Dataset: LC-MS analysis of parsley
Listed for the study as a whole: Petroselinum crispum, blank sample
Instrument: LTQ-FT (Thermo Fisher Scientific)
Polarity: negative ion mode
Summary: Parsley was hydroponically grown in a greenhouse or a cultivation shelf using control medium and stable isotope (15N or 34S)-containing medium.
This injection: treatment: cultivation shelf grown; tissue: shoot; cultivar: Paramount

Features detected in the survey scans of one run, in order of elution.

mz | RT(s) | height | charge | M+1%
614.177 | 2330 | 2.8e4 | - | -
690.948 | 2330 | 2.8e4 | - | -
603.233 | 2330 | 2.7e4 | - | -
444.172 | 2330 | 2.6e4 | - | -
823.361 | 2330 | 2.5e4 | 1 | 42
917.330 | 2333 | 8.3e4 | 1 | 40
461.203 | 2333 | 6.7e4 | - | -
889.392 | 2333 | 5.3e4 | 1 | 49
813.376 | 2333 | 5.2e4 | 1 | 46
817.387 | 2333 | 4.8e4 | 1 | 42
487.146 | 2333 | 4.1e4 | 1 | 29
913.320 | 2333 | 3.7e4 | 1 | 40
869.367 | 2333 | 2.3e4 | 1 | 37
1029.368 | 2333 | 2.3e4 | 1 | 48
483.172 | 2333 | 2.2e4 | - | -
1157.359 | 2335 | 8.3e4 | 1 | 54
959.435 | 2335 | 5.8e4 | 1 | 49
614.190 | 2335 | 2.5e4 | - | -
709.165 | 2335 | 2.1e4 | - | -
703.303 | 2337 | 6.3e4 | 1 | 34
1193.380 | 2337 | 5.3e4 | 1 | 60
783.329 | 2337 | 3.5e4 | 1 | 39
607.261 | 2339 | 2.5e4 | - | -
449.167 | 2340 | 2.7e4 | 1 | 23
393.177 | 2340 | 2.2e4 | - | -
353.182 | 2342 | 4.9e4 | 1 | 16
811.194 | 2342 | 4.6e4 | 1 | 38
1017.274 | 2342 | 4.1e4 | 1 | 43
857.200 | 2342 | 2.9e4 | 1 | 30
649.235 | 2345 | 3.8e4 | - | -
614.149 | 2345 | 2.1e4 | - | -
679.152 | 2347 | 2.1e4 | 1 | 41
523.203 | 2349 | 1.0e5 | 1 | 22
819.350 | 2349 | 5.9e4 | 1 | 36
995.456 | 2349 | 2.8e4 | 1 | 61
537.219 | 2349 | 2.4e4 | - | -
555.230 | 2349 | 2.3e4 | - | -
498.227 | 2351 | 1.2e5 | 1 | 7
253.093 | 2351 | 2.1e4 | - | -
643.245 | 2353 | 5.3e4 | 1 | 29
541.250 | 2353 | 5.0e4 | 1 | 27
655.245 | 2353 | 3.0e4 | 1 | 42
667.282 | 2353 | 2.7e4 | 1 | 27
277.129 | 2353 | 2.3e4 | - | -
681.167 | 2355 | 4.5e4 | 1 | 28
1047.285 | 2355 | 2.6e4 | 1 | 52
629.209 | 2355 | 2.1e4 | - | -
517.139 | 2357 | 9.2e4 | 1 | 19
379.197 | 2357 | 6.1e4 | 1 | 20
401.073 | 2357 | 3.2e4 | 1 | 21
377.182 | 2362 | 2.9e4 | 1 | 23
709.329 | 2362 | 2.2e4 | - | -
695.219 | 2364 | 1.0e5 | 1 | 32
503.177 | 2364 | 9.9e4 | 1 | 21
337.150 | 2364 | 4.2e4 | 1 | 18
529.120 | 2366 | 4.7e4 | 1 | 28
499.240 | 2370 | 8.3e4 | 1 | 24
779.277 | 2372 | 4.1e4 | 1 | 36
439.182 | 2373 | 2.2e4 | - | -
417.140 | 2376 | 3.1e4 | 1 | 18
891.408 | 2376 | 2.4e4 | 1 | 34
614.210 | 2376 | 2.1e4 | - | -
463.219 | 2378 | 1.2e5 | 1 | 22
879.408 | 2378 | 6.0e4 | 1 | 39
753.282 | 2378 | 5.1e4 | 1 | 35
835.324 | 2378 | 4.6e4 | 1 | 44
593.209 | 2378 | 2.8e4 | 1 | 34
526.214 | 2378 | 2.8e4 | 1 | 32
444.172 | 2378 | 2.5e4 | - | -
1189.385 | 2378 | 2.2e4 | 1 | 69
525.219 | 2380 | 4.1e4 | 1 | 27
647.219 | 2380 | 3.2e4 | 1 | 33
1107.342 | 2380 | 2.4e4 | 1 | 68
511.240 | 2380 | 2.1e4 | 1 | 23
767.262 | 2382 | 5.6e4 | 1 | 36
961.450 | 2382 | 4.8e4 | 1 | 48
849.304 | 2382 | 4.6e4 | 1 | 40
503.141 | 2382 | 4.3e4 | 1 | 20
535.203 | 2382 | 3.6e4 | 1 | 24
341.088 | 2386 | 6.6e4 | 1 | 18
385.078 | 2386 | 4.6e4 | 1 | 28
371.098 | 2386 | 3.2e4 | - | -
379.161 | 2388 | 6.5e4 | - | -
883.308 | 2388 | 5.7e4 | 1 | 33
869.330 | 2388 | 3.4e4 | 1 | 33
397.187 | 2388 | 3.0e4 | 1 | 22
327.109 | 2388 | 2.8e4 | 1 | 16
751.266 | 2388 | 2.7e4 | 1 | 32
535.167 | 2388 | 2.3e4 | 1 | 25
757.183 | 2388 | 2.2e4 | 1 | 40
995.456 | 2390 | 3.1e4 | 1 | 41
877.392 | 2390 | 2.3e4 | 1 | 33
929.221 | 2390 | 2.3e4 | 1 | 45
447.151 | 2392 | 9.5e4 | 1 | 22
863.413 | 2392 | 5.5e4 | 1 | 31
450.177 | 2392 | 3.9e4 | - | -
649.235 | 2392 | 3.6e4 | 1 | 33
1041.368 | 2392 | 3.2e4 | 1 | 51
899.377 | 2392 | 2.4e4 | 1 | 49
401.145 | 2392 | 2.2e4 | 1 | 25
499.146 | 2394 | 4.1e4 | 1 | 25
909.325 | 2394 | 2.4e4 | 1 | 42
565.177 | 2396 | 5.4e4 | 1 | 23
353.182 | 2396 | 4.2e4 | - | -
511.167 | 2396 | 3.0e4 | 1 | 24
589.177 | 2396 | 2.9e4 | - | -
1001.409 | 2396 | 2.5e4 | 1 | 47
619.166 | 2398 | 3.3e4 | 1 | 34
573.183 | 2398 | 2.7e4 | 1 | 27
869.366 | 2398 | 2.4e4 | 1 | 52
341.124 | 2400 | 2.3e4 | - | -
487.092 | 2402 | 4.4e4 | 1 | 28
485.224 | 2402 | 3.4e4 | 1 | 18
849.304 | 2402 | 2.9e4 | - | -
1007.362 | 2402 | 2.3e4 | 1 | 55
597.240 | 2402 | 2.2e4 | - | -
463.219 | 2404 | 8.1e4 | 1 | 22
865.335 | 2404 | 6.7e4 | 1 | 42
777.319 | 2404 | 3.2e4 | 1 | 37
747.236 | 2404 | 2.6e4 | 1 | 24
526.214 | 2404 | 2.1e4 | - | -
825.376 | 2406 | 1.1e5 | 1 | 41
899.356 | 2406 | 4.3e4 | 1 | 39
469.135 | 2406 | 2.5e4 | - | -
377.182 | 2406 | 2.1e4 | - | -
723.308 | 2408 | 1.2e5 | 1 | 31
749.360 | 2408 | 1.0e5 | 1 | 40
877.372 | 2408 | 6.0e4 | 1 | 39
375.166 | 2408 | 5.7e4 | 1 | 16
823.361 | 2408 | 3.6e4 | 1 | 33
437.203 | 2408 | 2.4e4 | - | -
737.288 | 2408 | 2.2e4 | - | -
775.303 | 2410 | 1.1e5 | 1 | 29
277.129 | 2410 | 8.3e4 | - | -
801.355 | 2410 | 4.7e4 | 1 | 46
707.314 | 2410 | 4.1e4 | 1 | 37
859.324 | 2410 | 3.3e4 | 1 | 39
859.418 | 2413 | 4.1e4 | 1 | 34
875.355 | 2413 | 2.2e4 | 1 | 54
413.145 | 2415 | 8.8e4 | 1 | 22
415.161 | 2415 | 8.3e4 | 1 | 20
693.167 | 2415 | 5.3e4 | 1 | 33
827.298 | 2415 | 3.8e4 | 1 | 42
737.158 | 2415 | 2.7e4 | - | -
793.314 | 2415 | 2.7e4 | 1 | 28
759.308 | 2415 | 2.2e4 | 1 | 43
369.156 | 2417 | 4.2e4 | 1 | 16
767.226 | 2417 | 3.1e4 | 1 | 49
475.128 | 2417 | 2.5e4 | 1 | 21
845.310 | 2419 | 5.2e4 | 1 | 38
1103.276 | 2419 | 4.5e4 | 1 | 51
651.287 | 2419 | 4.1e4 | 1 | 28
727.303 | 2419 | 2.1e4 | 1 | 35
525.220 | 2421 | 2.6e4 | 1 | 25
775.361 | 2424 | 1.1e5 | 1 | 37
431.156 | 2424 | 6.6e4 | 1 | 22
827.320 | 2424 | 2.9e4 | 1 | 42
567.230 | 2424 | 2.7e4 | - | -
614.196 | 2424 | 2.4e4 | - | -
825.247 | 2424 | 2.3e4 | 1 | 34
503.177 | 2426 | 8.2e4 | 1 | 27
707.241 | 2426 | 3.5e4 | 1 | 24
825.304 | 2426 | 2.5e4 | - | -
687.308 | 2428 | 9.3e4 | 1 | 28
668.286 | 2428 | 9.2e4 | 1 | 22
843.258 | 2428 | 7.8e4 | 1 | 43
1133.325 | 2428 | 5.5e4 | 1 | 43
773.345 | 2428 | 3.5e4 | 1 | 32
449.167 | 2428 | 2.7e4 | - | -
501.183 | 2428 | 2.4e4 | - | -
367.104 | 2430 | 9.0e4 | - | -
629.246 | 2430 | 7.4e4 | 1 | 33
831.351 | 2430 | 7.1e4 | 1 | 32
741.319 | 2430 | 4.6e4 | 1 | 36
451.182 | 2430 | 4.4e4 | - | -
875.321 | 2430 | 3.8e4 | 1 | 38
503.199 | 2430 | 2.1e4 | - | -
823.194 | 2432 | 7.8e4 | 1 | 36
723.272 | 2432 | 5.1e4 | 1 | 31
589.214 | 2432 | 3.0e4 | - | -
909.326 | 2432 | 3.0e4 | 1 | 50
841.372 | 2432 | 2.8e4 | 1 | 35
235.119 | 2432 | 2.4e4 | - | -
819.351 | 2435 | 1.1e5 | 1 | 39
739.304 | 2435 | 9.3e4 | 1 | 35
849.304 | 2435 | 5.4e4 | 1 | 38
660.215 | 2435 | 4.3e4 | 1 | 23
384.115 | 2435 | 3.6e4 | - | -
437.203 | 2435 | 3.0e4 | - | -
614.180 | 2435 | 2.3e4 | - | -
713.288 | 2437 | 9.0e4 | 1 | 35
491.050 | 2437 | 8.7e4 | 1 | 17
338.088 | 2437 | 5.6e4 | - | -
565.251 | 2437 | 3.1e4 | - | -
869.366 | 2439 | 5.6e4 | 1 | 47
873.304 | 2439 | 4.9e4 | 1 | 46
647.219 | 2439 | 4.0e4 | 1 | 27
715.304 | 2439 | 2.3e4 | - | -
750.189 | 2439 | 2.2e4 | 1 | 43
631.261 | 2441 | 5.2e4 | 1 | 30
